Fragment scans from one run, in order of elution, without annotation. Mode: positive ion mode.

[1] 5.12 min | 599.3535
{104.1064, 16} | {184.0725, 28} | {514.3011, 10} | {515.3117, 6} | {597.3431, 11} | {599.3555, 100}

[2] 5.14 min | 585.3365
{115.0372, 9} | {123.1169, 44} | {124.1197, 6} | {159.0651, 16} | {184.0717, 9} | {202.1064, 50} | {203.1104, 9} | {216.1240, 80} | {217.1238, 9} | {228.1251, 5} | {298.2019, 5} | {324.2158, 34} | {325.2222, 7} | {331.1837, 6} | {350.2396, 5} | {371.2164, 100} | {372.1859, 8} | {372.2206, 22} | {538.3273, 5} | {585.3392, 73}

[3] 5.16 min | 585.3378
{81.0674, 3} | {99.0428, 2} | {104.1079, 3} | {115.0408, 6} | {123.1177, 11} | {159.0658, 17} | {176.0903, 3} | {184.0744, 6} | {202.1068, 9} | {216.1212, 100} | {217.1258, 9} | {242.1388, 7} | {298.1998, 3} | {324.2147, 6} | {371.2199, 16} | {372.2233, 5} | {585.3386, 29}

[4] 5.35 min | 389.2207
{389.2190, 100}

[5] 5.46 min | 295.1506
{79.0530, 4} | {105.0704, 13} | {133.0645, 100} | {134.0682, 5} | {295.1530, 14}

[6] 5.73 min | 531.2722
{111.0440, 2} | {119.0852, 100} | {120.0888, 11} | {129.0538, 2} | {133.0643, 15} | {135.0798, 6} | {263.1267, 10}

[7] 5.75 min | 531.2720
{91.0543, 2} | {107.0847, 2} | {119.0850, 100} | {120.0885, 10} | {133.0645, 13} | {135.0792, 5} | {263.1266, 8}

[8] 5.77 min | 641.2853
{119.0854, 40} | {153.0298, 10} | {161.0937, 6} | {166.0381, 25} | {175.0430, 25} | {184.0736, 19} | {211.0623, 6} | {220.0659, 5} | {233.0743, 75} | {234.0799, 6} | {236.0867, 13} | {242.0800, 22} | {245.0902, 7} | {300.1116, 100} | {367.1470, 42} | {367.6512, 17} | {368.1491, 8} | {379.1031, 6} | {434.1826, 16} | {434.6871, 7} | {437.1886, 10} | {472.1671, 5}

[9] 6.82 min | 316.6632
{71.0724, 4} | {86.0976, 16} | {104.1083, 6} | {106.9869, 5} | {112.9910, 17} | {124.9991, 33} | {131.0001, 16} | {136.9913, 9} | {149.0102, 5} | {149.0614, 4} | {155.0003, 46} | {163.0130, 34} | {166.0625, 5} | {173.0108, 100} | {174.0160, 6} | {184.0721, 35} | {191.0207, 99} | {198.9651, 6} | {209.0323, 5} | {216.9764, 5} | {283.2617, 5} | {295.1937, 4}

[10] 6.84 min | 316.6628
{71.0727, 6} | {86.0960, 19} | {112.9911, 25} | {124.9976, 17} | {131.0005, 17} | {136.9913, 6} | {149.0098, 6} | {154.9999, 60} | {163.0129, 41} | {173.0100, 81} | {180.9569, 5} | {181.0213, 5} | {184.0731, 21} | {190.9678, 5} | {191.0201, 100} | {192.0263, 6} | {198.9678, 5} | {209.0325, 8} | {216.9761, 5}

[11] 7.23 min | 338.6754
{86.0969, 3} | {104.1052, 4} | {124.9998, 3} | {163.0132, 4} | {170.9948, 9} | {172.9506, 2} | {184.0722, 9} | {189.0056, 11} | {207.0150, 11} | {215.0552, 3} | {233.0668, 8} | {283.2601, 100} | {284.2627, 3}

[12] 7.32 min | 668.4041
{137.0578, 6} | {184.0710, 100} | {185.0739, 6} | {341.3008, 3} | {477.3514, 33} | {478.3555, 10} | {483.3568, 3} | {665.4108, 2} | {666.4232, 5}

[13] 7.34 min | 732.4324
{86.0962, 5} | {137.0580, 3} | {146.9777, 3} | {184.0713, 100} | {185.0739, 6} | {341.3006, 11} | {342.3079, 4} | {389.0949, 2} | {477.3543, 3} | {549.3699, 80} | {550.3732, 28} | {551.3787, 6} | {673.3610, 99} | {674.3637, 34} | {675.3620, 7} | {730.4416, 5} | {732.4334, 60}

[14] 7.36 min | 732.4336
{86.0964, 4} | {184.0706, 100} | {185.0746, 6} | {341.3014, 9} | {389.0923, 2} | {549.3695, 46} | {550.3718, 17} | {551.3713, 3} | {673.3608, 52} | {674.3638, 21} | {675.3640, 5} | {730.4562, 3} | {732.4335, 35}

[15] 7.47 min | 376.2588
{86.0591, 12} | {91.0529, 3} | {117.0682, 21} | {118.0715, 3} | {119.0837, 48} | {120.0862, 3} | {129.0674, 7} | {131.0832, 23} | {132.0879, 3} | {133.0964, 3} | {143.0833, 4} | {145.0994, 100} | {146.1018, 12} | {157.0983, 6} | {159.1151, 69} | {160.1185, 7} | {171.1133, 3} | {184.0672, 3} | {185.1295, 14} | {249.1623, 4} | {270.1807, 3} | {376.2597, 19}

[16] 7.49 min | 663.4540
{184.0708, 86} | {185.0752, 6} | {485.3510, 2} | {663.4561, 100}

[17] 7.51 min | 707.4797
{86.0968, 4} | {146.9799, 2} | {184.0705, 100} | {185.0738, 4} | {341.2971, 2} | {525.3508, 11} | {526.3547, 2} | {527.3652, 6} | {645.3644, 2} | {646.3713, 2} | {649.3401, 11} | {650.3428, 3} | {651.3404, 2} | {704.4398, 4} | {705.4402, 3} | {707.4817, 40}

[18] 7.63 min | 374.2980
{86.0594, 2} | {117.0685, 4} | {119.0833, 11} | {125.0005, 1} | {145.0991, 16} | {146.1021, 2} | {159.1149, 4} | {184.0704, 2} | {204.1734, 3} | {311.2888, 2} | {374.2976, 100}

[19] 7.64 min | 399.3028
{83.0845, 4} | {159.1135, 4} | {175.0129, 11} | {184.0711, 8} | {311.2926, 10} | {335.2931, 3} | {399.3019, 100}

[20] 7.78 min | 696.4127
{86.0969, 4} | {124.9993, 3} | {146.9799, 16} | {184.0703, 100} | {439.3351, 8} | {511.3693, 3} | {513.3479, 26} | {514.3539, 8} | {515.3586, 4} | {517.3878, 3} | {635.3571, 3} | {637.3428, 15} | {638.3372, 7} | {639.3580, 4} | {693.4259, 3} | {693.4534, 4} | {694.4403, 5} | {696.4134, 14}

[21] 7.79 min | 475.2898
{147.1136, 7} | {163.0119, 4} | {175.0125, 4} | {184.0697, 12} | {251.0431, 94} | {252.0472, 11} | {269.0527, 4} | {307.1043, 100} | {308.1079, 21} | {363.1660, 100} | {364.1709, 25} | {365.1708, 4} | {419.2211, 9} | {420.2364, 3} | {473.3484, 2}

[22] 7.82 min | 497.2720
{158.9629, 3} | {184.0710, 11} | {185.0710, 4} | {322.3439, 24} | {323.3499, 4} | {340.3544, 4} | {441.2131, 27} | {442.2102, 8} | {478.3171, 3} | {494.3492, 4} | {497.2730, 100}

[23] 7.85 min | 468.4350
{84.0792, 2} | {85.0645, 5} | {102.0904, 17} | {123.1151, 4} | {128.1041, 2} | {184.0700, 4} | {311.2906, 56} | {312.2946, 14} | {328.3166, 19} | {329.3219, 4} | {368.3471, 100} | {369.3498, 26} | {370.3545, 4} | {412.3713, 4} | {468.4342, 54}

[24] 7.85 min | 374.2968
{145.0999, 7} | {374.2971, 100}

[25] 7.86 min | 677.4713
{184.0704, 100} | {185.0742, 5} | {674.4294, 2} | {677.4720, 52}

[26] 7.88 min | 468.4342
{85.0646, 2} | {102.0904, 11} | {123.1135, 2} | {140.0670, 3} | {184.0708, 4} | {184.1682, 3} | {311.2888, 46} | {312.2930, 9} | {328.3162, 13} | {329.3182, 4} | {368.3468, 100} | {369.3487, 24} | {370.3489, 4} | {394.3665, 2} | {468.4355, 55}

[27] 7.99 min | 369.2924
{83.0834, 2} | {311.2903, 100} | {312.2930, 21} | {369.2913, 48}

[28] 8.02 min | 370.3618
{311.2897, 100} | {312.2920, 18} | {370.3583, 6}

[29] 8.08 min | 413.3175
{184.0704, 15} | {413.3172, 100}

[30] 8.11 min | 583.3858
{124.9978, 2} | {184.0714, 16} | {185.0748, 2} | {478.3227, 4} | {506.3417, 2} | {519.2535, 2} | {580.3416, 2} | {581.2981, 3} | {581.3513, 3} | {583.3844, 100}

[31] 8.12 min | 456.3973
{85.0279, 90} | {86.0292, 5} | {86.0979, 5} | {124.9969, 5} | {144.1005, 18} | {163.0120, 8} | {184.0682, 19} | {295.2910, 5} | {371.1393, 4} | {397.3276, 22} | {398.3234, 7} | {447.2793, 5} | {456.3972, 100}

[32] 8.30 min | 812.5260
{146.9795, 2} | {184.0699, 100} | {185.0736, 5} | {629.4641, 10} | {630.4669, 4} | {753.4561, 11} | {754.4603, 4} | {812.5291, 14}

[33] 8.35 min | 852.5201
{86.0954, 5} | {146.9796, 3} | {184.0697, 100} | {185.0733, 5} | {667.4445, 15} | {668.4482, 7} | {669.4581, 24} | {670.4615, 10} | {671.4703, 5} | {707.3768, 2} | {791.4314, 15} | {792.4356, 7} | {793.4479, 29} | {794.4505, 11} | {795.4610, 10} | {796.4611, 4} | {797.4699, 2} | {850.5061, 13} | {852.5212, 26}

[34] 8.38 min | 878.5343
{86.0949, 5} | {184.0698, 100} | {185.0723, 7} | {693.4567, 10} | {694.4604, 4} | {695.4728, 9} | {696.4777, 3} | {697.4868, 4} | {699.5037, 3} | {817.4453, 10} | {818.4484, 5} | {819.4614, 13} | {820.4696, 6} | {821.4762, 7} | {822.4854, 3} | {823.4949, 4} | {874.5616, 3} | {875.5692, 6} | {876.5211, 11} | {878.5354, 14}

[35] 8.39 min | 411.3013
{184.0704, 15} | {250.1736, 5} | {411.3008, 100}

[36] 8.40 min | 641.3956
{146.9793, 1} | {184.0708, 7} | {283.2558, 1} | {461.3113, 2} | {556.3412, 1} | {585.3152, 1} | {586.3129, 1} | {638.3580, 1} | {639.3092, 1} | {639.3811, 14} | {641.3970, 100}

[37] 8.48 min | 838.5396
{86.0952, 4} | {146.9797, 2} | {184.0697, 100} | {185.0727, 6} | {651.4498, 3} | {652.4510, 3} | {653.4618, 12} | {654.4670, 6} | {655.4770, 17} | {656.4789, 6} | {776.4382, 3} | {777.4543, 13} | {778.4573, 6} | {779.4697, 14} | {780.4722, 5} | {781.4757, 2} | {835.5089, 2} | {836.5258, 15} | {838.5383, 18}

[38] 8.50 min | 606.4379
{86.0950, 3} | {104.1047, 21} | {105.1096, 2} | {124.9967, 3} | {184.0700, 100} | {185.0746, 5} | {423.3764, 4} | {588.4326, 6} | {589.4371, 2} | {606.4379, 38}

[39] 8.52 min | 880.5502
{86.0944, 3} | {184.0696, 100} | {185.0728, 9} | {186.0736, 2} | {695.4728, 8} | {696.4750, 4} | {697.4870, 9} | {698.4876, 3} | {699.5047, 3} | {753.4553, 4} | {754.4556, 2} | {812.5253, 5} | {819.4635, 11} | {820.4652, 4} | {821.4756, 12} | {822.4810, 6} | {823.4913, 5} | {876.5690, 2} | {877.5385, 2} | {877.5792, 3} | {878.5330, 11} | {880.5499, 17}

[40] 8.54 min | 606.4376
{86.0951, 4} | {104.1047, 22} | {124.9962, 6} | {125.1299, 3} | {184.0698, 100} | {185.0720, 5} | {258.1063, 3} | {423.3770, 5} | {478.3184, 3} | {588.4294, 8} | {589.4314, 3} | {606.4375, 39}

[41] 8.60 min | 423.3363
{138.1252, 5} | {184.0687, 14} | {423.3381, 100}

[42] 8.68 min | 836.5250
{86.0947, 4} | {146.9789, 3} | {184.0696, 100} | {185.0726, 7} | {651.4435, 4} | {653.4625, 31} | {654.4650, 13} | {655.4741, 8} | {656.4765, 3} | {774.4197, 2} | {775.4395, 4} | {777.4513, 35} | {778.4560, 15} | {779.4654, 8} | {780.4707, 2} | {833.5543, 2} | {834.5061, 5} | {836.5245, 31}

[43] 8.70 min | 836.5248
{86.0959, 4} | {146.9793, 3} | {184.0696, 100} | {185.0726, 5} | {651.4446, 3} | {653.4619, 28} | {654.4670, 11} | {655.4736, 5} | {656.4781, 3} | {775.4352, 3} | {777.4532, 25} | {778.4577, 13} | {779.4617, 7} | {780.4664, 2} | {834.5106, 4} | {836.5250, 22}

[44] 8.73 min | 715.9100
{126.0517, 41} | {127.0366, 7} | {138.0517, 27} | {144.0627, 41} | {168.0624, 9} | {184.0695, 88} | {185.0740, 4} | {186.0724, 61} | {204.0820, 85} | {205.0839, 13} | {252.2622, 12} | {264.2639, 100} | {265.2667, 14} | {266.2673, 4} | {282.2755, 18} | {339.2816, 4} | {407.1613, 5} | {502.4826, 10} | {504.5036, 5} | {520.5012, 41} | {521.5045, 16} | {713.4742, 4}

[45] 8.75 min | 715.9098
{126.0538, 27} | {127.0380, 4} | {138.0524, 20} | {144.0621, 35} | {168.0600, 12} | {184.0697, 100} | {185.0715, 5} | {186.0719, 58} | {187.0753, 8} | {204.0825, 70} | {205.0855, 7} | {264.2643, 64} | {265.2699, 11} | {282.2766, 11} | {283.2768, 5} | {407.1534, 4} | {502.4889, 6} | {503.4927, 5} | {520.4966, 24} | {521.5000, 8} | {713.4344, 5} | {713.4845, 5}

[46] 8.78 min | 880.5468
{86.0955, 4} | {184.0693, 100} | {185.0721, 7} | {695.4729, 18} | {696.4754, 10} | {697.4889, 9} | {698.4943, 4} | {699.5012, 5} | {700.4996, 2} | {751.4347, 2} | {810.5123, 4} | {819.4600, 26} | {820.4674, 12} | {821.4753, 17} | {822.4813, 6} | {823.4879, 10} | {824.4916, 3} | {877.5610, 2} | {878.5322, 26} | {880.5488, 22}

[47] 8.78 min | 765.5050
{124.9969, 2} | {184.0697, 100} | {185.0742, 4} | {226.9456, 2} | {585.4329, 2} | {763.5914, 2} | {765.5009, 54}

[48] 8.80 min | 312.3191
{88.0739, 13} | {310.3080, 2} | {312.3195, 100}

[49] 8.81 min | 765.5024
{124.9965, 2} | {184.0695, 100} | {185.0733, 6} | {585.4385, 2} | {709.4284, 2} | {762.5877, 3} | {763.4834, 2} | {765.5007, 41}

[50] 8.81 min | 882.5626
{86.0949, 5} | {184.0693, 100} | {185.0725, 5} | {283.0144, 2} | {695.4724, 9} | {696.4730, 7} | {697.4879, 13} | {698.4868, 5} | {699.4994, 6} | {700.5087, 3} | {819.4639, 9} | {820.4666, 10} | {821.4753, 20} | {822.4802, 9} | {823.4905, 10} | {824.4971, 4} | {878.5323, 6} | {879.5393, 9} | {880.5463, 23} | {882.5619, 21}

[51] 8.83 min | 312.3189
{71.0490, 2} | {88.0747, 15} | {312.3202, 100}

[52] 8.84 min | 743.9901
{86.0941, 2} | {124.9988, 3} | {184.0688, 100} | {185.0703, 7} | {186.0763, 2} | {264.2615, 3} | {311.2862, 3} | {558.4722, 3} | {603.5311, 2} | {741.4329, 2} | {741.5249, 2} | {742.4492, 2} | {742.4839, 3} | {743.9901, 43}

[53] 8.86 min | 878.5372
{86.0956, 3} | {184.0693, 100} | {185.0716, 7} | {695.4723, 22} | {696.4753, 9} | {697.4850, 10} | {698.4923, 3} | {751.4398, 2} | {819.4612, 24} | {820.4667, 11} | {821.4750, 12} | {822.4745, 4} | {823.4919, 3} | {857.5531, 2} | {874.5626, 3} | {875.5655, 3} | {876.5724, 5} | {878.5339, 25}

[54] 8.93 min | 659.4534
{146.9790, 5} | {184.0697, 13} | {599.3393, 6} | {656.4232, 8} | {657.4248, 9} | {659.4510, 100}

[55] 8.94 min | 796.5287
{86.0949, 3} | {146.9789, 7} | {184.0691, 100} | {185.0725, 6} | {611.4531, 12} | {612.4585, 4} | {613.4673, 29} | {614.4713, 12} | {615.4762, 4} | {735.4391, 7} | {736.4434, 2} | {737.4570, 19} | {738.4595, 10} | {739.4630, 3} | {780.5385, 3} | {794.5159, 13} | {795.0220, 7} | {796.5284, 26}

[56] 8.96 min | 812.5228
{86.0949, 3} | {146.9784, 5} | {184.0692, 100} | {185.0729, 5} | {541.3762, 7} | {542.3787, 2} | {611.4500, 3} | {627.4465, 8} | {628.4490, 3} | {629.4602, 7} | {630.4651, 3} | {665.3663, 10} | {666.3693, 4} | {724.4374, 16} | {725.4406, 6} | {751.4368, 4} | {753.4469, 3} | {796.5287, 2} | {810.5068, 4} | {812.5242, 6}

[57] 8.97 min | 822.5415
{86.0954, 4} | {146.9783, 2} | {184.0692, 100} | {185.0731, 7} | {636.4558, 3} | {637.4651, 10} | {638.4703, 5} | {639.4827, 20} | {640.4824, 9} | {641.4774, 4} | {760.4429, 3} | {761.4568, 9} | {762.4614, 4} | {763.4705, 21} | {764.4742, 10} | {765.4597, 6} | {766.4727, 2} | {804.5331, 3} | {819.5213, 3} | {819.5747, 3} | {820.5257, 8} | {822.5427, 15}

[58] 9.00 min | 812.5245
{86.0956, 3} | {146.9783, 5} | {184.0691, 100} | {185.0722, 5} | {304.0856, 2} | {541.3749, 8} | {542.3756, 2} | {611.4524, 4} | {627.4456, 5} | {629.4607, 7} | {630.4640, 3} | {665.3664, 11} | {666.3674, 4} | {724.4373, 20} | {725.4396, 8} | {726.4467, 2} | {751.4355, 5} | {752.4382, 2} | {753.4473, 4} | {796.5286, 2} | {810.5093, 4} | {812.5240, 8}

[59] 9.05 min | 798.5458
{146.9787, 3} | {184.0690, 100} | {185.0727, 5} | {613.4674, 12} | {614.4714, 5} | {737.4563, 11} | {738.4611, 4} | {780.5375, 8} | {781.5383, 5} | {782.5497, 4} | {796.5282, 10} | {798.5350, 2}

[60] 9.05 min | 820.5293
{86.0944, 3} | {146.9787, 3} | {184.0691, 100} | {185.0727, 9} | {637.4658, 14} | {638.4710, 6} | {639.4814, 6} | {640.4799, 2} | {761.4549, 12} | {762.4589, 6} | {763.4677, 4} | {818.5684, 3} | {820.5265, 13}

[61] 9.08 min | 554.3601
{119.0832, 10} | {145.0988, 5} | {226.9443, 6} | {551.3387, 7} | {551.6176, 10} | {552.6298, 5} | {554.3583, 100}

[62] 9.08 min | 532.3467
{529.4026, 4} | {530.3275, 17} | {532.3478, 100}

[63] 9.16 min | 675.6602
{97.0992, 4} | {109.0987, 3} | {111.1140, 4} | {114.0883, 3} | {128.1035, 4} | {135.1131, 4} | {142.1192, 4} | {149.1291, 5} | {156.1347, 3} | {163.1441, 3} | {170.1506, 3} | {184.0689, 11} | {184.1656, 3} | {198.1806, 3} | {226.2115, 3} | {303.2970, 12} | {304.2994, 3} | {321.3074, 24} | {322.3102, 5} | {338.3337, 100} | {339.3371, 25} | {340.3407, 3}

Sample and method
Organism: Mus musculus
Acquired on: impact
Preparation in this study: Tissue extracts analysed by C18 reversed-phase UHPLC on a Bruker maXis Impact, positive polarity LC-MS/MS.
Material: uterus
Method: C18 RP-UHPLC positive maXis Impact
MassIVE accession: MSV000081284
